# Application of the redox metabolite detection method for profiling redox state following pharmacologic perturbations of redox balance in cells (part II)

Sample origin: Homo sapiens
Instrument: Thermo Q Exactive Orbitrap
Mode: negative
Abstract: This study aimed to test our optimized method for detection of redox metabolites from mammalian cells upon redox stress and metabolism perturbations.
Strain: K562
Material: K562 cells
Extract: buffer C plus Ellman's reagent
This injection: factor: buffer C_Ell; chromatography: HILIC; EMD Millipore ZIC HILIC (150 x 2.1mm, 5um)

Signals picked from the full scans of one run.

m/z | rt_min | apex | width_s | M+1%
139.985 | 8.96 | 3.6e7 | 17 | 2
87.009 | 8.96 | 4.5e6 | 34 | 3
71.014 | 9.00 | 4.9e6 | 24 | 4
113.024 | 9.00 | 4.7e6 | 13 | 5
179.056 | 9.00 | 3.9e6 | 24 | 7
295.043 | 9.00 | 2.6e6 | 14 | 11
111.009 | 9.00 | 2.2e6 | 15 | -
379.070 | 9.00 | 1.6e6 | 25 | 15
161.046 | 9.00 | 1.5e6 | 26 | 7
192.023 | 9.00 | 1.2e6 | 28 | -
143.035 | 9.00 | 1.2e6 | 26 | -
147.030 | 9.03 | 1.3e7 | 24 | 5
129.019 | 9.03 | 1.3e7 | 21 | -
168.043 | 9.03 | 4.6e6 | 13 | 5
101.024 | 9.03 | 3.6e6 | 24 | 5
346.056 | 9.03 | 2.7e6 | 10 | 10
472.064 | 9.03 | 2.5e6 | 11 | 16
348.107 | 9.03 | 2.5e6 | 9 | 10
206.031 | 9.03 | 2.4e6 | 45 | -
85.030 | 9.03 | 1.9e6 | 24 | 5
94.981 | 9.03 | 1.6e6 | 51 | -
119.035 | 9.03 | 1.4e6 | 30 | -
353.054 | 9.03 | 1.1e6 | 14 | 12
331.072 | 9.07 | 5.1e7 | 16 | 11
191.020 | 9.07 | 1.7e7 | 56 | -
272.089 | 9.07 | 3.8e6 | 17 | 10
383.048 | 9.07 | 1.6e6 | 15 | 12
130.051 | 9.07 | 1.5e6 | 11 | -
662.104 | 9.10 | 1.0e7 | 11 | 26
165.020 | 9.10 | 9.1e6 | 37 | 9
540.054 | 9.10 | 5.9e6 | 12 | 17
325.126 | 9.10 | 2.6e6 | 6 | 13
189.004 | 9.10 | 1.5e6 | 24 | -
319.079 | 9.10 | 1.1e6 | 6 | 15
145.062 | 9.14 | 8.3e7 | 11 | 5
127.051 | 9.14 | 6.4e6 | 9 | 5
108.013 | 9.14 | 1.3e6 | 11 | -
787.122 | 9.14 | 1.3e6 | 11 | 33
195.051 | 9.17 | 9.5e6 | 13 | -
128.035 | 9.17 | 5.1e6 | 13 | 7
371.084 | 9.17 | 1.5e6 | 10 | 17
838.141 | 9.21 | 1.7e6 | 11 | -
115.004 | 9.25 | 5.3e7 | 9 | -
249.022 | 9.25 | 5.0e6 | 11 | 4
365.037 | 9.25 | 1.5e6 | 17 | 16
271.004 | 9.27 | 1.2e6 | 20 | -
124.007 | 9.28 | 1.0e8 | 15 | 3
499.052 | 9.30 | 1.4e6 | 13 | 38
300.040 | 9.32 | 4.5e7 | 12 | 10
175.033 | 9.32 | 1.9e7 | 11 | -
131.046 | 9.32 | 9.9e6 | 13 | -
175.000 | 9.32 | 2.5e6 | 11 | -
113.036 | 9.32 | 1.4e6 | 13 | -
175.025 | 9.35 | 3.1e9 | 19 | 7
87.009 | 9.35 | 1.3e7 | 17 | -
174.017 | 9.35 | 7.4e6 | 24 | -
113.025 | 9.35 | 5.1e6 | 17 | -
456.087 | 9.35 | 4.4e6 | 25 | -
116.007 | 9.35 | 3.4e6 | 15 | -
322.022 | 9.35 | 1.9e6 | 19 | 5
375.003 | 9.35 | 1.2e6 | 18 | 9
88.040 | 9.35 | 1.2e6 | 13 | -
175.341 | 9.35 | 1.1e6 | 15 | -
351.058 | 9.37 | 9.2e7 | 18 | 14
175.015 | 9.39 | 9.8e6 | 17 | 15
127.004 | 9.39 | 5.1e6 | 19 | -
112.988 | 9.39 | 1.7e6 | 21 | -
175.007 | 9.39 | 1.5e6 | 13 | -
188.057 | 9.39 | 1.3e6 | 9 | -
157.014 | 9.39 | 1.2e6 | 15 | -
175.033 | 9.42 | 1.8e7 | 13 | -
359.043 | 9.44 | 7.3e6 | 21 | 16
373.040 | 9.46 | 5.7e6 | 18 | 19
358.047 | 9.46 | 1.9e6 | 21 | -
175.002 | 9.46 | 1.2e6 | 9 | -
254.991 | 9.50 | 1.2e6 | 9 | 2
406.009 | 9.53 | 7.2e6 | 8 | 12
229.977 | 9.53 | 3.2e6 | 6 | 11
385.063 | 9.53 | 2.9e6 | 14 | 12
182.009 | 9.53 | 1.5e6 | 13 | -
209.031 | 9.57 | 2.8e6 | 19 | -
534.123 | 9.59 | 2.8e6 | 8 | 17
390.081 | 9.59 | 1.1e6 | 11 | 12
367.053 | 9.60 | 1.1e7 | 13 | 13
182.059 | 9.64 | 2.6e7 | 6 | -
214.049 | 9.64 | 6.0e6 | 13 | 6
74.025 | 9.64 | 3.3e6 | 9 | -
104.035 | 9.64 | 2.3e6 | 13 | -
78.959 | 9.67 | 4.2e6 | 13 | -
168.043 | 9.67 | 2.1e6 | 13 | -
548.191 | 9.67 | 1.6e6 | 9 | 18
154.028 | 9.67 | 1.4e6 | 13 | -
358.092 | 9.67 | 1.4e6 | 13 | -
280.036 | 9.69 | 4.3e6 | 10 | 8
427.126 | 9.69 | 1.6e6 | 10 | 12
146.046 | 9.71 | 1.4e8 | 11 | 6
96.970 | 9.71 | 3.3e7 | 15 | -
244.059 | 9.71 | 3.0e7 | 13 | 7
329.113 | 9.71 | 6.0e6 | 10 | 11
122.985 | 9.71 | 3.4e6 | 15 | -
152.012 | 9.71 | 2.2e6 | 15 | -
183.062 | 9.71 | 1.6e6 | 17 | 17
95.962 | 9.71 | 1.1e6 | 13 | -
174.041 | 9.75 | 1.4e8 | 13 | 6
128.035 | 9.75 | 1.8e7 | 13 | 6
130.051 | 9.75 | 6.5e6 | 11 | 6
350.074 | 9.75 | 4.3e6 | 13 | 15
114.020 | 9.75 | 1.5e6 | 15 | -
102.056 | 9.78 | 7.9e6 | 15 | 4
686.125 | 9.85 | 3.2e6 | 13 | 28
89.024 | 9.85 | 1.4e6 | 32 | -
503.055 | 9.92 | 1.1e8 | 13 | 20
304.061 | 9.92 | 5.4e7 | 12 | 10
153.997 | 9.92 | 4.4e7 | 13 | 7
132.030 | 9.92 | 2.2e7 | 13 | 5
368.056 | 9.92 | 1.1e6 | 19 | 28
347.039 | 9.94 | 1.6e6 | 10 | 12
171.007 | 9.96 | 7.3e6 | 13 | 4
251.024 | 9.96 | 2.3e6 | 12 | -
385.063 | 9.96 | 1.9e6 | 21 | -
426.023 | 10.03 | 5.8e6 | 14 | 10
87.009 | 10.07 | 1.8e6 | 6 | -
714.095 | 10.07 | 1.1e6 | 11 | 26
210.029 | 10.10 | 2.8e7 | 11 | 5
78.959 | 10.10 | 7.2e6 | 11 | -
421.065 | 10.12 | 5.9e6 | 9 | 9
192.018 | 10.14 | 2.9e6 | 11 | -
632.103 | 10.14 | 1.4e6 | 8 | 13
88.040 | 10.14 | 1.2e6 | 11 | -
606.076 | 10.17 | 2.9e7 | 13 | 19
302.534 | 10.17 | 3.9e6 | 13 | 21
273.038 | 10.17 | 1.6e6 | 15 | 8
112.052 | 10.17 | 1.5e6 | 9 | -
277.944 | 10.21 | 1.2e7 | 16 | 7
117.019 | 10.21 | 7.9e6 | 11 | 4
361.019 | 10.25 | 5.7e6 | 11 | 10
168.991 | 10.25 | 3.3e6 | 13 | -
379.029 | 10.25 | 1.5e6 | 11 | -
338.990 | 10.25 | 1.5e6 | 8 | 7
121.030 | 10.28 | 1.6e6 | 15 | -
191.020 | 10.39 | 1.8e7 | 47 | 7
147.030 | 10.39 | 1.3e7 | 32 | 6
209.031 | 10.39 | 4.0e6 | 41 | 6
401.058 | 10.39 | 2.0e6 | 16 | 13
383.048 | 10.39 | 1.8e6 | 17 | 14
111.009 | 10.39 | 1.5e6 | 15 | -
129.020 | 10.43 | 9.5e6 | 32 | 5
87.009 | 10.43 | 3.5e6 | 15 | 4
75.009 | 10.43 | 1.2e6 | 9 | -
145.014 | 10.46 | 8.4e6 | 13 | 6
101.024 | 10.46 | 4.0e6 | 15 | 4
163.025 | 10.50 | 2.0e6 | 13 | 5
229.012 | 10.57 | 3.9e6 | 17 | 5
326.989 | 10.57 | 1.7e6 | 7 | 7
288.997 | 10.59 | 1.2e6 | 9 | 6
96.970 | 10.61 | 4.2e7 | 7 | 0
245.972 | 10.64 | 6.5e6 | 11 | -
414.847 | 10.66 | 2.7e6 | 12 | 5
78.959 | 10.68 | 6.5e6 | 17 | -
292.924 | 10.68 | 5.9e6 | 19 | 0
135.030 | 10.68 | 4.6e6 | 56 | -
512.823 | 10.68 | 2.6e6 | 12 | 5
314.906 | 10.68 | 2.4e6 | 19 | -
412.883 | 10.68 | 1.9e6 | 18 | -
158.926 | 10.68 | 1.2e6 | 22 | -
333.060 | 10.70 | 3.2e6 | 12 | 12
221.060 | 10.72 | 3.1e6 | 12 | 7
133.014 | 10.79 | 1.3e8 | 13 | 5
194.947 | 10.79 | 3.6e7 | 22 | 0
176.936 | 10.79 | 2.2e7 | 22 | -
115.004 | 10.79 | 1.3e7 | 13 | 4
275.022 | 10.79 | 4.2e6 | 9 | 8
168.991 | 10.79 | 4.2e6 | 13 | -
128.035 | 10.79 | 1.9e6 | 39 | -
480.983 | 10.79 | 1.6e6 | 17 | 13
89.024 | 10.79 | 1.3e6 | 63 | -
216.929 | 10.79 | 1.3e6 | 24 | -
179.056 | 10.82 | 7.2e7 | 13 | 6
259.023 | 10.82 | 5.5e6 | 20 | 6
161.046 | 10.82 | 3.9e6 | 13 | 7
277.033 | 10.82 | 3.8e6 | 10 | 7
357.000 | 10.82 | 2.4e6 | 19 | 6
105.019 | 10.82 | 2.4e6 | 13 | 4
266.968 | 10.82 | 1.7e6 | 12 | 4
289.033 | 10.90 | 3.3e6 | 11 | 9
387.011 | 10.90 | 1.3e6 | 8 | 9
263.475 | 10.99 | 4.3e6 | 15 | 25
505.989 | 11.00 | 5.2e7 | 15 | 11
426.023 | 11.00 | 6.2e6 | 15 | 11
527.957 | 11.00 | 6.0e6 | 15 | 25
135.030 | 11.08 | 4.6e7 | 22 | 4
565.049 | 11.08 | 2.6e7 | 15 | 16
402.996 | 11.08 | 1.7e6 | 18 | 9
282.020 | 11.08 | 1.5e6 | 12 | 18
94.981 | 11.08 | 1.1e6 | 37 | -
207.015 | 11.11 | 1.2e7 | 19 | 7
422.027 | 11.15 | 1.3e6 | 14 | -
423.023 | 11.17 | 5.5e6 | 14 | 14
259.023 | 11.29 | 8.5e6 | 12 | 7
357.000 | 11.29 | 1.2e6 | 11 | 7
